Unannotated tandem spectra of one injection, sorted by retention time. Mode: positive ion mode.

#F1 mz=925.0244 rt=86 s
#m/z (Th)	Abund
922.010	1000
923.012	294
677.978	31
565.966	28
789.984	24
925.016	16

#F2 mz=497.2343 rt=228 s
#m/z (Th)	Abund
497.234	1000
495.252	65

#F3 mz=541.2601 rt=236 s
#m/z (Th)	Abund
541.260	1000
539.262	96
451.491	47

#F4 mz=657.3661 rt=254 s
#m/z (Th)	Abund
657.366	1000

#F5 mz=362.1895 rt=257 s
#m/z (Th)	Abund
362.189	1000
359.680	288
360.186	235
245.068	176
133.089	153
359.179	146
227.060	144
338.180	140
233.071	138
263.079	131

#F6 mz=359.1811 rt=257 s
#m/z (Th)	Abund
359.180	1000
233.070	798
277.096	601
189.042	401
145.016	337
161.065	333
218.101	321
251.079	310
227.099	285
337.167	245
196.086	238
205.088	222
202.108	204
207.052	202
137.060	197
278.097	192

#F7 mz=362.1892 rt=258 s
#m/z (Th)	Abund
362.190	1000
362.688	693

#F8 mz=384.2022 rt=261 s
#m/z (Th)	Abund
384.201	1000
382.196	228
177.118	158
161.064	120
240.113	112

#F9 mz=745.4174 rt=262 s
#m/z (Th)	Abund
745.417	1000

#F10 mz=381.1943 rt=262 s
#m/z (Th)	Abund
381.194	1000
133.088	353
233.068	307
189.042	261
359.173	251
174.072	225
177.113	177
277.090	175
190.161	155
262.116	152
365.141	150
163.030	148

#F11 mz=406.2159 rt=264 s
#m/z (Th)	Abund
406.217	1000
133.089	75
367.983	55
403.705	53

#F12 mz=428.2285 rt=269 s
#m/z (Th)	Abund
428.228	1000
133.088	105
425.724	78

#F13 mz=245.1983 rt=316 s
#m/z (Th)	Abund
245.199	1000
189.138	292
229.168	238
175.146	109
119.088	97
161.131	73
176.150	71
190.140	66
230.176	53
124.090	51
160.122	49

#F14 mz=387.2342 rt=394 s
#m/z (Th)	Abund
387.234	1000
229.108	113
230.118	49

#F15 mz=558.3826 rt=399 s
#m/z (Th)	Abund
171.138	1000
172.142	161
133.088	45

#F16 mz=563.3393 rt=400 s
#m/z (Th)	Abund
563.339	1000
419.224	38

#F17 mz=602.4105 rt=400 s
#m/z (Th)	Abund
171.137	1000
172.141	222
133.087	101
177.110	53

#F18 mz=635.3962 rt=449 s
#m/z (Th)	Abund
635.395	1000
463.257	32
200.168	18
199.167	17

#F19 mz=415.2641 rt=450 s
#m/z (Th)	Abund
415.265	1000
325.274	121
282.277	78
326.279	52

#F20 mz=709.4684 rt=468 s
#m/z (Th)	Abund
709.469	1000

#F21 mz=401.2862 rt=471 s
#m/z (Th)	Abund
401.286	1000
296.293	247
297.296	65
298.297	12
282.278	8
239.237	8
399.303	6

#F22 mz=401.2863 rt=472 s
#m/z (Th)	Abund
401.286	1000
296.292	235
297.296	87
399.177	29
282.279	13
298.299	9

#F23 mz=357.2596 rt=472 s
#m/z (Th)	Abund
357.259	1000
296.292	581
297.296	168
269.242	32
298.300	31

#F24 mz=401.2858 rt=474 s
#m/z (Th)	Abund
401.286	1000
296.293	681
297.295	259
399.177	206
142.940	71
298.300	50
282.279	43
133.064	33

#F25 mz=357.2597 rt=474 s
#m/z (Th)	Abund
269.245	1000
296.292	937
357.259	382
297.295	212
270.248	198
298.299	56

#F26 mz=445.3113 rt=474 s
#m/z (Th)	Abund
445.311	1000
188.127	53

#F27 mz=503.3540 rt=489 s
#m/z (Th)	Abund
503.352	1000
268.298	62
218.055	34

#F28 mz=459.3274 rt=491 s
#m/z (Th)	Abund
459.327	1000
268.298	142

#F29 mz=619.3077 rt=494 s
#m/z (Th)	Abund
619.307	1000
499.357	66
617.377	60

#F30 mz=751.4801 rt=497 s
#m/z (Th)	Abund
751.480	1000
227.198	17

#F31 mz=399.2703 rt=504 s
#m/z (Th)	Abund
399.269	1000
283.262	149
284.265	63

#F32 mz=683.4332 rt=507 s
#m/z (Th)	Abund
683.434	1000

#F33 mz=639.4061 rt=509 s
#m/z (Th)	Abund
639.407	1000
271.154	13

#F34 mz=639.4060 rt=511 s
#m/z (Th)	Abund
639.408	1000
638.379	35

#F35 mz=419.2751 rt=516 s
#m/z (Th)	Abund
419.274	1000
293.133	103
294.135	33
297.275	24
171.063	18

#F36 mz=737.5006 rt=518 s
#m/z (Th)	Abund
737.501	1000
737.406	12

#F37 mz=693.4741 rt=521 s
#m/z (Th)	Abund
693.475	1000

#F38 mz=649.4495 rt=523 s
#m/z (Th)	Abund
649.449	1000

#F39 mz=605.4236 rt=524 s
#m/z (Th)	Abund
605.422	1000
605.544	8

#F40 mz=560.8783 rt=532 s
#m/z (Th)	Abund
133.087	1000
177.112	980
333.188	898
166.088	743
558.370	612
287.143	539
377.205	524

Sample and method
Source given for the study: Homo sapiens
Acquired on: maXis
Health: no asthma
Material: child mattress dust
Study: Mattress Dust
Tags: asthma
Accession: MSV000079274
